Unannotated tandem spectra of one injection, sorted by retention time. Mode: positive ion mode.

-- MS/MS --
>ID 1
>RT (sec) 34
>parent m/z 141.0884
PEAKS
83.0769/7
85.0590/7
93.0685/4
94.0634/7
97.0620/100
98.0633/4
100.0171/5
109.0222/8
113.9638/5
117.0381/5
122.0622/4
123.0757/17
124.0693/6
130.0503/8
141.0912/35

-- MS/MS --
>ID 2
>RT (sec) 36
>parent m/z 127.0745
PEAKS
81.0307/6
81.0667/16
83.0478/7
84.9571/3
85.0264/11
85.0605/8
93.0647/3
96.0120/6
98.0559/3
99.0407/5
99.0778/21
108.0432/4
108.9976/3
109.0286/9
109.0607/12
124.0663/4
127.0744/100

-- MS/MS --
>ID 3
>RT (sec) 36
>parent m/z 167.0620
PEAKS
79.0516/9
81.0686/6
84.9573/16
85.0257/9
97.0724/10
103.0513/11
104.0557/9
109.0261/11
109.0658/6
111.0400/20
113.0428/7
120.0799/100
121.0601/10
121.0839/38
122.0566/11
122.0743/14
123.0466/8
123.0606/8
124.0877/8
125.9804/15
133.0197/7
137.0365/8
138.0519/15
139.0768/12
149.0571/13
150.9773/8
155.0434/12

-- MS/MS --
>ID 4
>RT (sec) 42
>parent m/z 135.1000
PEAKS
81.0666/6
89.0572/100
91.0726/7
95.0094/6
114.0957/6
117.0876/13
135.1004/40

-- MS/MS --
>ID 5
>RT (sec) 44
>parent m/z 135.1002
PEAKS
89.0573/100
90.0655/6
117.0929/14
135.1004/69

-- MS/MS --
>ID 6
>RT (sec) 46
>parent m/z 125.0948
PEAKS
76.0238/5
84.9600/17
89.0565/6
95.0502/5
102.0133/7
102.0500/6
107.0836/11
109.0743/8
111.0411/5
113.0398/7
115.0339/7
125.0944/100

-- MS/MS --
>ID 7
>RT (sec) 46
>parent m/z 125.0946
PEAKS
81.0641/5
97.0605/13
106.0463/5
107.0815/10
125.0943/100

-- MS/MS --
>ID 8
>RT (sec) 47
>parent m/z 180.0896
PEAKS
84.9941/7
89.0611/8
103.0054/6
107.0833/11
108.0444/7
125.0199/7
130.0528/13
133.0238/5
135.0704/6
140.9466/5
141.0565/9
142.0568/8
143.1162/8
144.0619/10
145.0512/7
147.0331/6
158.0752/6
162.0832/15
165.0773/6
170.0745/7
171.0828/100
177.0375/9
180.0896/34

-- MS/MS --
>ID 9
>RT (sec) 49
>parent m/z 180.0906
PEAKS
97.0637/5
109.0400/6
122.0485/10
123.9536/6
125.0944/5
133.0498/8
135.0562/6
136.9286/5
142.0616/8
150.0582/5
151.0152/6
153.0685/7
162.0533/9
162.0777/6
164.0701/5
165.0154/8
169.0779/7
170.0781/7
171.0858/100
174.0671/8
177.0658/8
180.0900/25

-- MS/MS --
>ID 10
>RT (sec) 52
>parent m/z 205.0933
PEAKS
99.0419/5
113.9599/6
118.0617/5
132.0816/5
143.0714/13
143.1012/6
144.0781/14
145.0871/6
146.0620/22
147.0624/5
147.1192/9
151.0301/4
154.0372/7
158.0732/8
158.1150/6
159.0890/17
160.0859/5
165.0484/7
169.0726/5
170.0558/6
181.0539/6
185.1308/6
186.1290/6
188.0701/100
189.0789/18
193.0437/9
200.0690/5
205.0903/19

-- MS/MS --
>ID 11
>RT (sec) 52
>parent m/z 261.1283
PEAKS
95.0486/1
125.0928/1
143.1048/3
162.0805/2
171.0857/19
180.0904/20
181.0540/1
181.0892/1
199.0635/5
215.0878/1
244.1551/1
261.1305/100

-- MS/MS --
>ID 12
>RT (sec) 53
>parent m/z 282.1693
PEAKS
87.0417/5
108.0784/4
121.0243/4
124.0506/4
129.0666/4
134.0933/6
143.1077/10
149.0945/4
164.1108/5
165.1138/5
171.0837/8
180.0986/8
195.0941/8
196.1343/16
201.0903/8
205.0891/6
207.0734/5
209.1081/7
215.0560/8
222.1043/5
234.2057/5
237.1391/5
239.1456/8
245.1867/4
251.1342/4
275.1189/5
280.1198/5
282.1695/100

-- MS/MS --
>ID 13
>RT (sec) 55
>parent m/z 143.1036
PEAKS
83.0476/3
83.0825/5
85.0625/20
97.0983/16
107.0837/23
108.0856/3
125.0948/57
126.0963/4
143.1055/100

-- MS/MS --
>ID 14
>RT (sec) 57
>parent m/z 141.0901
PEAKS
81.0664/5
97.0627/100
98.0665/4
113.0935/12
115.0449/4
118.0439/18
123.0754/21
125.0972/9
130.0532/4
141.0899/87

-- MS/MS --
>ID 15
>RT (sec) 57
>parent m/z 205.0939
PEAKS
115.0573/8
118.0668/10
118.0926/6
130.0678/7
144.0799/18
146.0584/40
151.0785/7
163.0757/4
169.0881/6
187.1283/6
188.0313/5
188.0695/100
189.0772/10

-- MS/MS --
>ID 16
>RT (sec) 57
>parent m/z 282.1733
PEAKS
116.0683/4
118.9396/4
120.0789/4
122.0616/4
123.0756/3
124.9866/3
146.0673/4
153.0436/4
165.1141/10
170.0609/3
178.1257/3
196.1366/36
197.1428/6
202.0872/4
209.1044/7
210.1033/5
213.1158/3
219.1126/3
220.1313/6
220.1530/5
222.1098/6
247.0959/5
252.9976/3
263.0968/8
269.0662/3
270.2130/5
275.0928/3
282.1703/100

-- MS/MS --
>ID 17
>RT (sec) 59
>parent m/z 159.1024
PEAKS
97.0623/31
113.0669/5
123.0827/4
141.0896/100
159.1009/11

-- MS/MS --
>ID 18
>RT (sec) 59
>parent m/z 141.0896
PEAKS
81.0676/10
87.0438/4
90.9454/5
95.0843/6
97.0626/100
98.0657/6
109.0359/6
113.0966/8
117.0368/15
118.0453/15
125.0906/6
141.0896/59

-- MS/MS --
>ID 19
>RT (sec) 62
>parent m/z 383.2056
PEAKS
97.0618/8
97.0989/8
107.0796/9
152.0388/8
163.0712/8
179.0555/8
181.0843/21
182.0926/8
205.0664/11
209.0773/12
209.1070/8
210.0767/8
215.0841/8
223.0898/36
224.0952/8
225.0345/8
225.1082/100
233.1003/8
250.1150/12
267.0536/10
276.0461/9
290.0872/8
305.1603/8
347.0908/8
357.7040/9
363.1223/8
381.1615/12
381.2058/9

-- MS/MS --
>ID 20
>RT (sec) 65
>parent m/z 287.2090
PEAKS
95.0799/7
99.0415/9
99.1171/9
127.0398/8
134.0627/7
163.0563/7
167.0666/7
174.0800/8
179.0929/14
182.1532/68
183.1677/11
192.0896/15
196.1013/7
199.1030/8
209.0754/8
209.1747/7
222.1052/9
227.1066/8
228.1550/10
233.1138/7
238.1221/7
247.1195/7
251.0950/9
260.0929/9
270.1269/9
270.1481/8
270.1890/7
287.2090/100

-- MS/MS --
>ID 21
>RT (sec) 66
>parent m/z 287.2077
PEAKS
95.0520/6
96.0619/5
99.0454/7
114.1011/8
118.0803/5
127.0703/6
128.0295/8
154.9975/6
159.0610/6
178.9717/6
182.1534/32
183.1580/9
184.1108/6
184.1682/10
195.0396/9
204.1076/10
207.0660/8
219.1328/8
225.9819/6
227.1783/5
249.0145/5
269.1382/11
270.0894/7
270.1774/7
284.8366/6
285.1729/5
285.6850/7
287.2078/100

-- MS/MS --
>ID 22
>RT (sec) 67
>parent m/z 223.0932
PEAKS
83.0830/3
106.0620/3
108.0747/3
109.0262/2
118.0458/2
118.0828/2
127.0719/3
136.0760/6
138.0342/3
143.1017/3
151.0323/3
154.9429/3
161.9813/3
164.9244/3
165.0641/3
171.0861/5
172.0770/3
172.9494/2
178.0552/3
189.0515/5
192.0602/5
194.0658/4
199.0809/2
205.0564/2
206.0834/4
211.0751/6
213.0324/3
223.0949/100

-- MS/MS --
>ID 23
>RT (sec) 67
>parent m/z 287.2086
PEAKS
112.9738/5
113.0941/6
114.0993/7
123.0404/5
142.9449/6
143.0974/5
147.0387/6
152.1440/6
153.0674/5
155.0362/5
155.1026/5
166.0832/4
179.0712/4
182.1035/4
182.1547/25
183.1463/5
184.1734/10
195.1039/5
197.0118/6
201.0507/5
211.0601/4
227.0858/4
231.0546/6
268.1527/5
268.9983/7
282.9473/5
285.1606/9
287.2080/100

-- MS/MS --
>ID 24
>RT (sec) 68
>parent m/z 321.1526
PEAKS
82.9542/6
109.0657/6
124.0853/6
135.0722/6
139.0420/7
151.0229/7
151.0754/7
158.0966/6
180.0520/7
184.0412/9
192.0886/8
195.0816/5
221.8261/7
234.8199/6
239.1095/7
241.0683/6
252.0993/5
261.0506/6
267.0946/10
267.1167/7
284.1820/6
286.1473/6
288.1389/6
303.1077/6
303.1422/32
304.1512/6
319.1335/25
321.1510/100

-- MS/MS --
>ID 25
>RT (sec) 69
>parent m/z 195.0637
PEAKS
81.0676/4
90.9490/5
93.0693/4
109.0626/3
109.0995/4
117.9309/6
118.9166/5
120.9936/4
128.0628/5
135.0422/8
136.0318/4
141.0923/3
151.0338/3
154.0943/3
154.9807/5
158.9950/4
163.0002/3
163.0388/3
165.0520/3
168.1468/3
177.0767/5
177.1257/3
177.9086/4
178.0495/4
185.0406/4
188.9245/5
193.0222/4
195.0623/100

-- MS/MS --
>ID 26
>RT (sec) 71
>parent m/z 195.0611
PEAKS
99.0756/7
107.0637/9
122.1066/8
126.9491/10
131.0813/6
135.0302/12
138.0896/8
139.1196/6
151.0757/7
153.0666/11
153.1221/10
162.8962/8
169.1165/7
171.0341/8
176.0182/11
178.0815/8
179.0571/6
195.0609/100

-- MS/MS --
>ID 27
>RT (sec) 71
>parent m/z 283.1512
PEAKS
98.0608/6
123.0781/7
140.0355/6
149.0067/9
153.0927/6
155.1084/5
161.0365/8
177.0000/7
181.0877/6
209.1125/6
215.0200/6
219.1320/6
234.0830/6
234.1291/6
234.9783/6
236.1081/7
238.1385/8
239.1620/10
243.0249/7
261.0369/7
261.0666/6
264.0968/6
265.0782/7
265.1103/6
265.1397/5
267.0756/8
276.1754/5
283.1529/100

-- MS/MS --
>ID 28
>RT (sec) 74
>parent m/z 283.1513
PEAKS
89.0592/8
99.0788/11
109.0290/6
125.0554/7
129.0540/5
131.0578/7
138.0860/6
165.0517/9
166.1232/6
168.0663/8
172.9350/5
177.0916/6
192.0296/6
194.0914/5
196.1346/6
199.0666/5
199.1064/8
207.1431/5
222.1207/5
238.1001/6
241.1245/8
251.1391/8
265.0742/8
265.1441/6
273.0890/6
276.0681/6
281.1294/7
283.1533/100

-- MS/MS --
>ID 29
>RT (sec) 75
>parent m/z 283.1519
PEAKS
79.0523/7
112.0842/5
122.0579/6
124.0341/6
133.0856/7
149.0880/6
152.0661/5
164.0368/6
165.0946/7
177.0466/6
177.0921/6
180.0661/5
186.0907/5
195.1186/5
196.9340/5
197.9980/6
214.0945/4
218.0442/7
220.0947/11
224.1630/5
225.0984/6
227.0533/7
239.0592/6
250.9820/5
264.1194/7
265.1439/14
281.1615/7
283.1490/100

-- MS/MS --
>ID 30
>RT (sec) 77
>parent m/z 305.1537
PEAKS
97.0211/29
100.9874/19
117.0896/19
125.0577/24
125.0940/23
131.0722/23
132.0602/35
137.0611/100
149.0987/24
156.1405/23
163.0734/28
167.0362/22
176.1005/24
197.0903/32
201.0343/48
201.0777/21
210.9947/31
213.0750/21
216.0640/19
221.0944/38
231.0352/45
235.0528/21
244.9693/20
257.0887/21
293.0351/22
293.0944/26
303.1020/43
303.1529/51

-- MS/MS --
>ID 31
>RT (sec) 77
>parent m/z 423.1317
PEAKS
123.0421/12
125.0962/4
139.0377/34
147.0480/5
169.0497/4
181.0206/4
207.0587/7
211.0920/4
220.0840/7
221.0702/6
223.0918/100
224.0935/12
225.1078/72
227.0923/6
241.1449/5
243.1142/4
244.1656/4
291.0875/48
292.0915/14
303.0840/4
343.0640/4
344.0858/5
345.0323/4
386.1266/5
421.1680/8

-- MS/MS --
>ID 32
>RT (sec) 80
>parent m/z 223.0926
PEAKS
89.0404/1
90.9458/1
92.0561/1
105.0326/1
109.0642/2
111.1123/1
116.0763/1
117.0641/1
121.0636/1
134.1075/1
137.0944/1
142.0413/1
149.1054/1
150.0998/1
158.0311/1
158.9750/1
159.0588/2
164.1069/2
165.0861/2
165.1344/1
177.9450/1
180.9921/1
183.0349/1
192.0816/2
194.0498/1
197.1270/1
205.0812/1
223.0930/100

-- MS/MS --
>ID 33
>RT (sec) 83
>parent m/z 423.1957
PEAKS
123.0445/6
139.0372/30
165.0546/12
178.0605/4
207.0670/5
221.0729/6
223.0942/100
224.0984/15
225.1092/57
291.0872/70
292.0901/9

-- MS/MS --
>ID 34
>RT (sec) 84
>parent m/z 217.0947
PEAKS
100.0441/6
107.0849/5
123.0766/5
125.1144/4
127.0758/5
132.9563/6
139.0737/10
144.0789/11
145.0904/5
153.0919/6
154.0589/7
155.1081/4
158.0140/5
170.1527/23
172.1379/7
181.0919/7
183.1007/100
184.1065/6
187.0283/6
188.0950/7
191.1470/4
197.0109/8
199.0626/5
200.1305/4
202.1142/4
207.0558/5
207.0954/4
214.0826/5

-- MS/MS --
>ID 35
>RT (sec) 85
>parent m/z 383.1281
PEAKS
113.0650/8
167.0689/8
176.0787/12
183.0964/40
193.0493/8
193.0868/10
198.0423/9
206.1221/10
220.0684/14
221.0751/13
223.0933/100
224.0964/11
225.0748/9
227.0968/8
228.0774/9
239.7755/10
241.1495/8
252.1379/12
253.1196/7
253.1432/13
267.1115/10
269.0072/10
275.0586/8
355.0813/9
363.1570/10
365.1429/16
381.2162/11
383.1302/78

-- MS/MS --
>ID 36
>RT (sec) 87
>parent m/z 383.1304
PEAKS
153.0975/8
165.0761/10
169.0487/16
183.0943/8
183.1224/9
184.1011/16
196.0936/7
197.0761/9
203.0451/16
205.0386/8
213.0932/8
220.0750/7
221.0523/9
223.0952/100
224.0939/10
225.1116/22
227.0322/12
233.0878/8
239.9620/8
252.1335/13
255.1014/8
257.0398/13
279.0207/8
322.1019/8
363.0355/10
366.6649/10
377.1753/12
383.1331/69

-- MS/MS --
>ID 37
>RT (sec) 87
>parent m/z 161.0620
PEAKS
81.0674/7
112.9902/7
116.0280/13
117.0382/10
120.0296/6
125.0544/7
126.0586/6
128.1067/13
129.0706/8
133.0269/7
136.9857/6
138.0432/30
138.1049/11
139.0473/12
145.0146/9
147.0519/12
150.0952/9
151.0261/6
161.0633/100

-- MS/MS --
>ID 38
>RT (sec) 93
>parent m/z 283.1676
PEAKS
85.0229/9
89.0575/93
101.0608/11
111.0408/10
123.0428/9
133.0843/100
136.9325/7
156.0834/10
165.0666/10
167.0782/9
168.0746/7
177.1111/19
178.1138/8
181.1542/12
183.1153/9
192.0372/11
192.0630/7
195.1207/15
209.0343/10
221.0485/8
237.1059/7
237.1871/10
248.1169/11
253.1092/12
257.0685/7
263.1630/9
281.0999/7
281.1356/8

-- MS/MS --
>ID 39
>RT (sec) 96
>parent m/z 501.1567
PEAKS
137.0335/9
181.0699/10
183.0642/11
183.0965/11
187.0599/11
199.1470/9
219.0981/10
221.0265/9
223.0314/9
224.0399/12
241.1106/12
242.0387/8
242.1229/9
267.1555/15
276.1060/13
283.1483/18
285.1649/10
297.1145/8
297.1508/14
299.1431/43
300.1536/13
334.0995/8
437.1014/13
465.1558/8
486.1368/8
499.1232/8
499.1929/14
501.1588/100

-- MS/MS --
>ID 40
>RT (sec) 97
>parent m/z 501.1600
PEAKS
87.0535/6
134.1064/6
157.0846/7
178.9913/10
183.0959/7
186.0906/7
200.0983/7
203.1075/8
209.0433/6
230.0832/6
234.1343/6
245.0433/8
257.1327/7
267.1172/7
277.1316/8
281.0988/10
283.1533/6
284.1569/11
285.1704/21
297.1313/15
298.1820/7
299.1466/11
329.0571/7
353.0845/8
379.0860/8
382.4705/7
498.2337/7
501.1548/100

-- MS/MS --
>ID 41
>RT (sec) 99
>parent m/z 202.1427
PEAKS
111.0761/11
123.0422/14
124.0479/6
128.1457/9
128.9627/6
131.0684/6
140.0463/8
141.0549/6
141.0717/7
141.1086/7
144.0731/6
151.0393/8
152.0559/7
153.9609/6
155.0517/7
155.1099/21
156.1367/100
156.9884/9
165.0532/5
165.0976/5
168.0562/7
169.0482/13
171.1055/7
173.0095/6
183.0990/13
184.1202/6
197.0484/9
202.1448/75

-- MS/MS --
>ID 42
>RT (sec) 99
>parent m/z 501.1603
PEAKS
85.0289/5
97.0283/5
136.0754/5
137.0607/5
154.9425/6
167.0681/4
173.0567/5
179.0829/6
181.0509/5
199.1005/6
217.0488/5
219.0274/5
244.0602/6
256.0793/6
260.1489/5
276.0428/5
283.1471/9
285.1657/12
297.1240/13
297.1805/5
299.1454/11
394.1286/5
399.1234/5
400.2285/5
416.1766/5
416.7139/6
480.2552/5
501.1564/100

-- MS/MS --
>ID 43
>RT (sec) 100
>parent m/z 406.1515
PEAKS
89.0560/5
104.0697/11
115.0213/5
119.0501/10
123.0358/7
137.0591/9
151.0384/27
152.0445/9
153.0442/7
161.0611/6
163.0342/5
173.0567/6
181.0501/12
204.0493/6
207.0680/12
209.0812/8
223.0952/7
255.0542/7
283.0712/5
285.0680/5
303.0859/100
304.0857/7
329.0971/6
340.6516/5
363.2033/5
364.1034/5
381.9829/5
387.1584/5

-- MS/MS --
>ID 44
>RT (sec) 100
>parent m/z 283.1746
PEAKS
89.0580/99
124.0371/5
126.0648/5
129.0188/7
133.0840/100
134.0836/6
137.0539/7
145.0211/6
151.0956/11
155.0293/6
177.1104/20
181.0565/5
195.1215/8
204.0839/7
221.1128/6
223.0954/6
225.1034/5
234.1018/7
239.1365/8
239.1588/5
248.1374/5
253.0630/7
253.0839/7
261.0606/6
265.0658/6
267.1532/12
281.1360/8
283.1718/93

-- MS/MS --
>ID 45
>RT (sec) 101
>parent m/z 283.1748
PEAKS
89.0580/100
121.0657/4
121.0800/4
122.0670/8
125.0572/7
133.0849/61
172.0305/4
177.1120/31
178.1153/6
195.1224/7
195.1426/4
229.1196/6
246.1521/5
250.1291/7
255.0715/4
257.0673/4
265.0240/5
267.1619/7
281.1003/5
281.1489/8
283.1717/70

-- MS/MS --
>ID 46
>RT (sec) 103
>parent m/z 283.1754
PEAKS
89.0569/100
133.0843/82
134.0876/11
151.0922/6
167.1114/5
170.0625/5
177.1114/22
195.1185/5
221.1388/5
225.0888/6
239.1501/6
253.0906/6
281.1399/4

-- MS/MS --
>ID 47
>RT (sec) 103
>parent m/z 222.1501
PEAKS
89.0572/27
91.0501/34
99.0401/35
107.0814/39
113.9814/27
131.0369/40
131.9960/40
136.1071/100
137.0575/45
139.0455/26
141.9642/60
153.0671/53
158.0666/56
161.0943/42
165.0457/47
166.0276/29
167.9744/45
171.0398/27
180.9516/32
189.0497/40
201.0456/48
203.0112/35
206.0606/47
209.0673/32

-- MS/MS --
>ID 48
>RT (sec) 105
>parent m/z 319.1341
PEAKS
110.0603/3
113.0687/11
114.0719/3
123.0205/3
139.0681/3
151.0966/3
159.0792/6
178.0573/3
181.0440/3
191.1104/4
197.0895/3
200.1039/39
201.1483/3
209.0783/4
220.0844/3
225.0618/3
231.1465/3
259.0577/3
261.0775/3
261.1288/5
291.0266/3
300.1985/7
303.1409/6
309.0327/3
317.1162/3
317.1534/9
317.2168/2
319.1346/100

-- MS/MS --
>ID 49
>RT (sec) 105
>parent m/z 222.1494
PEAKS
87.0447/12
93.0654/10
121.0981/13
122.0703/10
126.0876/11
136.0479/11
136.0804/10
136.1076/30
137.0710/25
143.0179/10
145.0184/8
146.0416/15
150.0898/10
152.0603/11
153.0889/8
154.0167/12
154.9432/15
162.1074/15
165.0966/10
167.0338/11
168.0541/10
175.0320/16
177.0959/10
179.0343/16
184.0971/10
202.0490/10
206.1090/20
222.1494/100

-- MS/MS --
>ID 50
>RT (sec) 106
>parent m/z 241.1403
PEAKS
99.0406/7
113.0194/6
117.0659/6
123.0393/7
127.0417/7
137.0458/6
137.0688/10
141.9529/6
153.0880/15
162.0601/9
163.0661/7
165.0423/8
167.0687/6
173.9829/7
174.0494/8
178.0578/7
187.1113/11
193.0526/5
201.9972/7
205.0578/7
218.0508/10
219.0202/5
223.0192/13
223.0515/7
225.1046/5
227.0456/9
228.0887/6
241.1399/100

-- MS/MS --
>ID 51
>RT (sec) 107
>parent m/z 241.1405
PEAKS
91.0515/6
95.0495/18
101.0594/6
107.0847/7
116.9820/11
125.0598/7
125.1021/8
139.0668/6
140.0392/8
143.1031/9
147.1153/7
156.0889/8
159.0719/6
159.1227/10
163.0729/6
165.0890/7
166.0887/6
180.1122/12
181.0854/12
193.0765/12
193.1207/7
195.0969/6
202.1178/10
205.1199/12
216.9079/6
235.9659/9
239.1266/13
241.1391/100
